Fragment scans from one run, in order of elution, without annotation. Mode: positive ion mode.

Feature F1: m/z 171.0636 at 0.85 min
84.959 / 59,
102.966 / 37,
109.958 / 49,
117.959 / 73,
120.026 / 55,
124.939 / 61,
125.966 / 120,
125.984 / 47,
131.930 / 80,
142.934 / 43,
143.973 / 102,
155.976 / 79,
167.951 / 94,
167.984 / 79,
171.065 / 999

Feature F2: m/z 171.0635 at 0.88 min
84.958 / 195,
88.953 / 69,
109.966 / 82,
113.941 / 76,
122.020 / 60,
125.961 / 131,
140.030 / 71,
147.949 / 57,
148.016 / 66,
156.963 / 76,
171.062 / 999

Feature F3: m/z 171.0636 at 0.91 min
80.947 / 45,
84.961 / 63,
85.947 / 65,
88.950 / 47,
97.101 / 62,
102.949 / 60,
120.959 / 58,
125.963 / 100,
142.954 / 53,
143.975 / 134,
144.968 / 22,
147.945 / 78,
147.970 / 42,
150.019 / 44,
154.997 / 71,
155.014 / 54,
155.977 / 118,
158.994 / 74,
166.001 / 45,
171.064 / 999

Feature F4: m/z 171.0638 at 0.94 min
80.943 / 81,
84.960 / 109,
85.947 / 92,
96.081 / 77,
99.003 / 77,
102.970 / 92,
120.975 / 84,
140.947 / 34,
142.982 / 66,
144.000 / 120,
146.959 / 71,
147.971 / 79,
148.013 / 58,
148.981 / 64,
150.012 / 64,
161.998 / 103,
167.987 / 120,
171.063 / 999

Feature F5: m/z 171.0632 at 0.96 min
84.960 / 119,
97.012 / 99,
102.937 / 94,
102.967 / 79,
107.949 / 89,
140.951 / 53,
140.985 / 68,
147.967 / 63,
147.986 / 84,
148.980 / 107,
155.977 / 66,
165.980 / 76,
167.972 / 96,
171.065 / 999

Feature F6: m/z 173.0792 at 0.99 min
84.936 / 61,
84.963 / 199,
85.946 / 152,
89.013 / 63,
90.899 / 53,
105.031 / 23,
109.952 / 27,
118.944 / 49,
120.980 / 137,
122.022 / 89,
125.962 / 129,
126.934 / 68,
131.951 / 133,
132.900 / 57,
143.976 / 70,
144.000 / 91,
148.988 / 68,
149.939 / 332,
150.013 / 40,
151.939 / 78,
153.954 / 116,
155.022 / 63,
155.987 / 85,
163.997 / 51,
166.011 / 65,
167.954 / 55,
173.078 / 999

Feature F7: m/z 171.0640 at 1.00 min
84.961 / 97,
101.962 / 74,
102.940 / 76,
109.962 / 47,
119.961 / 49,
125.963 / 150,
128.955 / 54,
141.945 / 45,
142.046 / 58,
143.965 / 63,
143.980 / 108,
146.944 / 103,
149.942 / 61,
153.958 / 74,
155.973 / 83,
162.013 / 101,
162.991 / 58,
171.064 / 999

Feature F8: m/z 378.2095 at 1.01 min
110.973 / 63,
123.085 / 58,
151.020 / 75,
160.019 / 59,
174.997 / 66,
175.039 / 66,
178.981 / 85,
184.991 / 58,
212.015 / 76,
214.031 / 59,
227.205 / 156,
229.059 / 127,
252.087 / 54,
263.820 / 64,
266.924 / 78,
267.997 / 54,
271.116 / 63,
272.875 / 61,
293.114 / 56,
293.149 / 86,
306.818 / 63,
327.164 / 63,
333.172 / 107,
334.862 / 80,
335.171 / 313,
336.813 / 58,
337.182 / 58,
337.366 / 68,
348.833 / 105,
351.179 / 69,
353.180 / 163,
355.194 / 999,
355.823 / 76,
355.935 / 56,
356.190 / 122,
375.220 / 95

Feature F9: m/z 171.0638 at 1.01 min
84.960 / 200,
102.969 / 44,
117.005 / 47,
124.108 / 49,
125.967 / 133,
128.949 / 59,
137.967 / 75,
143.976 / 78,
143.997 / 52,
147.988 / 57,
148.975 / 39,
149.094 / 52,
156.975 / 44,
166.000 / 55,
167.943 / 36,
167.986 / 78,
168.147 / 68,
171.063 / 999

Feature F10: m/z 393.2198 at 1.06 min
116.973 / 208,
134.970 / 99,
141.005 / 111,
144.992 / 99,
149.024 / 999,
150.033 / 105,
163.011 / 111,
166.986 / 117,
167.034 / 147,
168.035 / 102,
174.993 / 135,
179.052 / 99,
208.044 / 108,
227.207 / 108,
229.050 / 105,
249.052 / 99,
305.119 / 199,
306.880 / 102,
307.132 / 150,
316.864 / 105,
325.148 / 220,
327.124 / 105,
329.178 / 394,
330.189 / 99,
340.099 / 178,
345.197 / 120,
347.188 / 978,
348.190 / 129,
351.202 / 117,
352.214 / 138,
353.180 / 144,
363.193 / 102,
364.814 / 105,
365.200 / 909,
366.840 / 111,
370.201 / 187

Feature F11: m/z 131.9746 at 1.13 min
84.959 / 214,
86.096 / 130,
90.907 / 149,
90.947 / 126,
99.014 / 120,
102.972 / 133,
106.015 / 130,
107.977 / 133,
108.013 / 91,
108.957 / 55,
112.018 / 81,
113.945 / 117,
113.962 / 555,
120.982 / 94,
122.018 / 185,
128.952 / 165,
131.975 / 999

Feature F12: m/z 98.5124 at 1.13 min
74.953 / 75,
86.006 / 46,
87.004 / 597,
87.073 / 68,
90.947 / 32,
95.011 / 56,
96.010 / 999,
97.011 / 55

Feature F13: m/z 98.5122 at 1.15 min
75.025 / 32,
85.022 / 39,
86.007 / 128,
87.004 / 706,
90.947 / 40,
95.010 / 33,
96.010 / 999,
97.011 / 107

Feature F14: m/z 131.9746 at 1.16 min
84.957 / 180,
89.962 / 72,
90.902 / 44,
90.946 / 364,
102.972 / 159,
107.947 / 68,
113.966 / 464,
115.965 / 81,
120.959 / 84,
120.979 / 93,
121.968 / 143,
122.021 / 115,
131.975 / 999

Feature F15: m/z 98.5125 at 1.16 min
87.003 / 904,
88.004 / 150,
88.956 / 194,
90.949 / 194,
93.864 / 80,
95.012 / 256,
96.010 / 999

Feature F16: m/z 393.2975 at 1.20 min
149.023 / 221,
150.028 / 157,
166.016 / 128,
167.033 / 192,
174.994 / 117,
182.987 / 105,
189.006 / 108,
243.076 / 117,
250.885 / 134,
253.083 / 117,
255.079 / 181,
257.087 / 122,
269.084 / 125,
283.102 / 140,
305.136 / 125,
309.132 / 122,
311.170 / 175,
325.146 / 163,
327.166 / 466,
328.172 / 175,
329.177 / 166,
345.193 / 175,
347.187 / 999,
348.200 / 137,
350.828 / 111,
351.174 / 111,
364.837 / 119,
365.204 / 559,
366.841 / 137,
367.194 / 146,
370.208 / 108,
371.197 / 181,
380.996 / 105,
383.353 / 117,
390.801 / 122,
393.300 / 856

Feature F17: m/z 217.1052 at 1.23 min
85.030 / 31,
113.965 / 17,
125.932 / 12,
126.060 / 22,
131.975 / 14,
132.995 / 36,
133.929 / 14,
148.986 / 20,
151.007 / 16,
151.941 / 12,
152.947 / 12,
153.938 / 24,
155.190 / 14,
165.053 / 21,
166.988 / 18,
170.914 / 16,
172.941 / 18,
175.961 / 19,
188.926 / 26,
192.953 / 13,
192.999 / 15,
195.000 / 48,
197.900 / 18,
206.008 / 21,
209.013 / 21,
217.105 / 999

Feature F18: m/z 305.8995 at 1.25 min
131.975 / 343,
168.995 / 265,
171.016 / 304,
171.136 / 281,
177.012 / 164,
177.864 / 148,
177.882 / 273,
179.087 / 172,
183.896 / 219,
186.935 / 250,
190.874 / 328,
192.980 / 187,
197.891 / 211,
198.900 / 265,
199.895 / 195,
201.870 / 390,
208.884 / 460,
209.889 / 187,
213.883 / 164,
214.899 / 187,
219.872 / 250,
223.047 / 297,
223.842 / 187,
226.892 / 219,
249.893 / 203,
253.880 / 297,
254.878 / 226,
255.878 / 250,
256.882 / 258,
258.880 / 297,
264.863 / 187,
264.961 / 250,
276.898 / 382,
280.891 / 320,
281.874 / 258,
282.879 / 999

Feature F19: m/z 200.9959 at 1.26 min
96.936 / 120,
97.104 / 167,
102.953 / 160,
105.962 / 70,
106.975 / 104,
108.958 / 63,
118.944 / 114,
128.951 / 608,
130.941 / 157,
131.981 / 130,
132.968 / 267,
134.985 / 117,
135.950 / 250,
141.957 / 94,
143.922 / 80,
146.966 / 170,
147.109 / 140,
149.113 / 80,
150.975 / 120,
153.947 / 130,
153.985 / 63,
154.995 / 80,
155.969 / 87,
156.977 / 127,
158.965 / 454,
159.969 / 328,
168.967 / 124,
174.943 / 154,
176.927 / 84,
176.976 / 999,
177.963 / 274,
178.975 / 555,
182.959 / 77,
194.976 / 137,
196.911 / 84,
199.096 / 60

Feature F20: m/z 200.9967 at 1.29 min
81.070 / 243,
84.960 / 237,
89.938 / 212,
90.948 / 162,
102.947 / 212,
113.964 / 200,
114.971 / 399,
116.974 / 418,
117.982 / 200,
125.970 / 331,
126.043 / 237,
128.953 / 531,
132.958 / 194,
133.964 / 181,
133.987 / 162,
134.984 / 656,
135.949 / 212,
146.961 / 680,
151.151 / 144,
153.956 / 699,
155.968 / 144,
157.987 / 225,
158.959 / 568,
159.971 / 381,
160.963 / 169,
169.985 / 206,
176.977 / 999,
177.954 / 200,
177.981 / 387,
178.798 / 187,
178.974 / 375,
179.024 / 175,
188.121 / 162,
194.939 / 212,
195.055 / 156,
198.949 / 318

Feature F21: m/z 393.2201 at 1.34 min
90.948 / 88,
121.018 / 85,
122.971 / 90,
132.992 / 123,
134.975 / 137,
144.957 / 107,
149.023 / 999,
150.927 / 101,
156.978 / 90,
174.994 / 115,
185.030 / 88,
207.253 / 109,
227.201 / 123,
235.066 / 93,
249.038 / 107,
251.055 / 112,
266.914 / 96,
269.075 / 93,
271.138 / 101,
311.126 / 93,
311.167 / 88,
325.144 / 219,
327.146 / 98,
327.220 / 90,
329.174 / 222,
345.184 / 159,
346.196 / 101,
347.186 / 796,
348.193 / 274,
349.195 / 115,
352.197 / 107,
365.201 / 668,
366.202 / 241,
370.199 / 233,
385.836 / 129,
389.337 / 129

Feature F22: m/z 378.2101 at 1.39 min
74.931 / 89,
120.030 / 70,
128.962 / 78,
131.993 / 74,
132.994 / 70,
134.988 / 70,
138.984 / 122,
141.025 / 70,
152.965 / 78,
164.997 / 93,
171.002 / 97,
179.055 / 139,
191.052 / 110,
192.998 / 72,
201.063 / 82,
221.026 / 76,
243.078 / 107,
252.993 / 78,
253.057 / 129,
267.094 / 82,
269.877 / 82,
288.878 / 97,
293.097 / 89,
293.152 / 82,
325.063 / 72,
330.870 / 118,
332.827 / 99,
335.191 / 82,
337.176 / 72,
338.132 / 74,
349.849 / 86,
351.173 / 251,
353.195 / 291,
355.193 / 999,
356.195 / 356,
371.356 / 112

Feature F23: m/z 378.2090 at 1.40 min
79.023 / 111,
84.958 / 103,
134.973 / 106,
144.997 / 200,
165.037 / 153,
169.024 / 106,
171.034 / 106,
172.990 / 128,
178.918 / 109,
181.998 / 106,
182.988 / 161,
185.012 / 100,
192.008 / 103,
206.071 / 120,
209.084 / 131,
227.204 / 278,
255.884 / 103,
261.130 / 173,
283.884 / 106,
302.910 / 136,
313.881 / 106,
325.139 / 109,
329.826 / 103,
329.926 / 111,
330.825 / 198,
331.136 / 106,
331.827 / 139,
334.936 / 111,
335.167 / 504,
338.185 / 153,
348.887 / 109,
351.184 / 192,
353.184 / 214,
355.193 / 999,
356.193 / 225,
375.252 / 106

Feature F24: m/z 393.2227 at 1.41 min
130.981 / 80,
149.025 / 848,
159.012 / 76,
161.008 / 73,
161.998 / 65,
167.037 / 227,
169.019 / 67,
171.036 / 82,
179.056 / 78,
184.864 / 60,
193.068 / 127,
200.027 / 63,
226.892 / 65,
268.111 / 71,
273.751 / 76,
309.135 / 65,
321.904 / 78,
325.142 / 73,
327.182 / 99,
329.178 / 365,
335.813 / 82,
343.777 / 71,
347.190 / 999,
348.198 / 101,
348.921 / 91,
349.186 / 99,
352.710 / 99,
353.163 / 93,
360.341 / 76,
365.198 / 276,
367.206 / 134,
369.160 / 67,
369.405 / 127,
370.193 / 91,
387.359 / 71,
391.201 / 117

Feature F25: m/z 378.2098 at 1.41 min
95.966 / 91,
97.101 / 65,
116.965 / 69,
119.988 / 69,
127.999 / 75,
140.999 / 63,
142.999 / 71,
155.015 / 65,
166.004 / 81,
172.124 / 67,
172.990 / 101,
185.026 / 69,
199.005 / 69,
202.030 / 71,
206.853 / 79,
211.046 / 65,
227.205 / 146,
229.014 / 65,
243.070 / 73,
244.887 / 83,
266.074 / 73,
285.133 / 67,
288.874 / 101,
293.147 / 85,
296.799 / 71,
305.851 / 83,
314.142 / 77,
330.823 / 89,
332.872 / 73,
334.833 / 103,
335.166 / 243,
352.908 / 101,
353.180 / 125,
355.197 / 999,
356.200 / 330,
375.209 / 67

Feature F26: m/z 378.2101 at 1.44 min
117.958 / 78,
143.951 / 76,
147.972 / 90,
148.989 / 78,
163.019 / 76,
165.036 / 146,
179.059 / 90,
180.884 / 69,
182.015 / 90,
188.014 / 69,
200.030 / 83,
226.906 / 137,
239.050 / 103,
243.087 / 72,
255.077 / 112,
270.875 / 85,
271.815 / 90,
284.975 / 107,
291.104 / 96,
297.257 / 72,
297.365 / 105,
319.832 / 81,
324.065 / 137,
334.161 / 96,
335.167 / 423,
336.166 / 125,
337.187 / 101,
338.185 / 107,
351.197 / 90,
353.184 / 233,
355.196 / 999,
356.193 / 298,
357.191 / 159,
360.704 / 81,
370.984 / 85,
373.327 / 81

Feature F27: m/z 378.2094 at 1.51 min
107.070 / 75,
133.977 / 100,
138.987 / 167,
148.995 / 117,
165.000 / 129,
170.971 / 77,
183.978 / 71,
184.996 / 102,
186.938 / 69,
204.945 / 94,
207.017 / 83,
211.027 / 77,
227.208 / 92,
231.052 / 79,
255.093 / 104,
271.104 / 94,
276.094 / 73,
283.113 / 81,
284.121 / 77,
284.927 / 77,
328.393 / 77,
329.842 / 71,
330.821 / 96,
332.839 / 83,
333.173 / 198,
335.119 / 96,
336.172 / 111,
337.179 / 150,
346.033 / 88,
348.823 / 71,
351.185 / 136,
353.199 / 113,
354.175 / 104,
355.194 / 999,
356.196 / 229,
367.819 / 83

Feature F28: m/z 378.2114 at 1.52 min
77.036 / 68,
119.083 / 78,
142.975 / 123,
144.962 / 90,
152.968 / 98,
153.004 / 68,
153.020 / 66,
158.003 / 80,
167.018 / 60,
185.014 / 62,
189.004 / 66,
194.163 / 74,
200.991 / 92,
223.025 / 80,
230.054 / 72,
249.112 / 64,
255.073 / 139,
256.900 / 92,
276.870 / 78,
278.800 / 80,
306.849 / 66,
314.857 / 66,
315.359 / 88,
316.814 / 76,
332.828 / 209,
333.159 / 98,
333.831 / 82,
334.154 / 102,
335.169 / 135,
350.862 / 62,
351.178 / 86,
353.193 / 340,
354.178 / 84,
355.195 / 999,
356.192 / 243,
361.315 / 68

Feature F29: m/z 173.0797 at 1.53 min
84.959 / 133,
89.052 / 39,
90.903 / 58,
100.990 / 45,
102.972 / 183,
109.105 / 51,
114.091 / 48,
125.963 / 144,
125.986 / 54,
126.926 / 34,
126.995 / 45,
130.978 / 76,
131.931 / 51,
132.016 / 74,
133.010 / 40,
133.924 / 45,
137.960 / 52,
139.002 / 88,
148.977 / 95,
149.942 / 395,
150.014 / 52,
151.962 / 39,
152.996 / 49,
153.957 / 48,
155.958 / 31,
155.975 / 39,
160.918 / 19,
162.009 / 110,
163.852 / 27,
167.948 / 36,
173.079 / 999

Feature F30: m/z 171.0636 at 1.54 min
81.946 / 21,
82.942 / 51,
84.935 / 85,
84.963 / 34,
88.045 / 53,
88.951 / 56,
97.062 / 68,
102.970 / 56,
103.948 / 27,
109.957 / 66,
123.969 / 55,
124.961 / 77,
125.960 / 121,
127.878 / 26,
130.967 / 101,
137.963 / 51,
142.950 / 53,
143.950 / 48,
143.976 / 153,
147.946 / 119,
148.003 / 93,
148.024 / 53,
148.989 / 55,
150.017 / 50,
150.986 / 34,
152.098 / 50,
153.089 / 39,
153.975 / 39,
154.931 / 23,
159.983 / 47,
160.991 / 35,
162.018 / 71,
164.987 / 40,
165.039 / 31,
171.064 / 999

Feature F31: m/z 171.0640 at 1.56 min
84.959 / 213,
95.049 / 123,
102.972 / 205,
103.132 / 33,
107.084 / 120,
113.961 / 82,
125.961 / 93,
126.961 / 123,
128.947 / 63,
128.971 / 76,
141.959 / 90,
143.010 / 87,
148.024 / 101,
149.939 / 85,
162.005 / 87,
166.955 / 79,
167.961 / 93,
171.062 / 999

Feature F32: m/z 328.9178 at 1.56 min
83.077 / 89,
84.961 / 59,
89.057 / 66,
98.984 / 92,
133.085 / 63,
134.974 / 81,
178.867 / 65,
179.887 / 61,
180.896 / 94,
188.873 / 78,
189.878 / 74,
193.862 / 65,
197.891 / 96,
198.900 / 98,
208.882 / 225,
212.901 / 111,
213.887 / 63,
218.875 / 61,
224.909 / 74,
226.894 / 500,
228.869 / 68,
239.151 / 100,
244.906 / 74,
246.859 / 74,
254.842 / 61,
264.866 / 94,
266.925 / 111,
280.884 / 238,
281.882 / 81,
282.886 / 999,
284.878 / 109,
290.858 / 63,
311.174 / 70,
318.368 / 74,
321.379 / 70,
327.167 / 109

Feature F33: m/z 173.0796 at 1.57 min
75.027 / 67,
84.958 / 211,
90.904 / 49,
107.955 / 78,
118.985 / 59,
123.977 / 33,
125.986 / 56,
131.932 / 65,
136.956 / 42,
146.996 / 42,
148.973 / 58,
149.942 / 271,
150.016 / 75,
153.954 / 54,
167.954 / 136,
173.079 / 999

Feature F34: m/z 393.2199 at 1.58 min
91.053 / 121,
105.006 / 144,
134.986 / 202,
139.018 / 95,
141.002 / 89,
141.961 / 101,
142.982 / 113,
144.959 / 121,
149.024 / 999,
151.020 / 107,
165.036 / 202,
178.974 / 95,
183.012 / 107,
184.995 / 153,
185.058 / 92,
189.034 / 104,
192.069 / 118,
237.065 / 113,
256.068 / 110,
261.113 / 104,
277.837 / 121,
286.119 / 118,
307.143 / 139,
317.283 / 98,
327.165 / 196,
329.178 / 254,
333.167 / 141,
347.190 / 826,
348.187 / 222,
363.192 / 141,
365.203 / 367,
367.197 / 110,
371.189 / 121,
375.831 / 139,
382.349 / 95,
388.234 / 101

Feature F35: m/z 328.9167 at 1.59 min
81.070 / 98,
111.114 / 65,
141.957 / 65,
144.961 / 67,
167.024 / 81,
179.883 / 83,
180.890 / 165,
190.871 / 96,
197.890 / 85,
208.881 / 219,
214.894 / 94,
215.901 / 233,
219.873 / 92,
221.142 / 83,
224.901 / 262,
226.893 / 999,
227.903 / 152,
232.854 / 69,
236.879 / 90,
254.892 / 314,
262.878 / 90,
264.875 / 65,
280.870 / 137,
281.888 / 62,
282.884 / 907,
283.886 / 210,
284.886 / 96,
290.922 / 83,
293.922 / 79,
294.872 / 69,
295.876 / 117,
297.924 / 65,
305.853 / 71,
305.888 / 83,
308.795 / 69,
322.860 / 67

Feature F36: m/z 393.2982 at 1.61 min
97.972 / 113,
113.139 / 248,
129.970 / 137,
132.997 / 108,
134.971 / 94,
149.020 / 918,
151.021 / 159,
167.034 / 199,
178.972 / 92,
201.027 / 102,
205.044 / 102,
227.186 / 116,
233.047 / 97,
264.859 / 132,
270.089 / 137,
291.137 / 94,
298.800 / 113,
316.982 / 92,
325.248 / 97,
327.157 / 110,
327.186 / 135,
329.178 / 560,
336.812 / 105,
344.919 / 97,
347.186 / 845,
348.196 / 102,
349.217 / 113,
365.194 / 396,
366.207 / 108,
369.176 / 164,
370.198 / 189,
375.237 / 94,
384.823 / 116,
388.212 / 124,
391.342 / 118,
393.299 / 999

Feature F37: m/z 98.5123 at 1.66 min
78.000 / 22,
86.007 / 44,
87.005 / 630,
88.007 / 34,
89.867 / 31,
90.947 / 23,
95.011 / 96,
95.989 / 44,
96.010 / 999,
97.012 / 84

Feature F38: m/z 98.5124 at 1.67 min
86.008 / 24,
87.004 / 765,
90.948 / 35,
95.014 / 147,
96.010 / 999,
96.069 / 29,
96.124 / 21

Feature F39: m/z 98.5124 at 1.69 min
78.001 / 30,
86.010 / 35,
87.004 / 884,
90.946 / 70,
92.965 / 21,
95.013 / 60,
96.009 / 999

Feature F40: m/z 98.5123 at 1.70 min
85.947 / 20,
87.005 / 643,
87.028 / 21,
90.946 / 73,
95.012 / 144,
96.010 / 999

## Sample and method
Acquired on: maXis
Run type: blank
Method: RP C18 LC-MS/MS positive, maXis qTOF
Data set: AMG 500 antibiotics 09222016
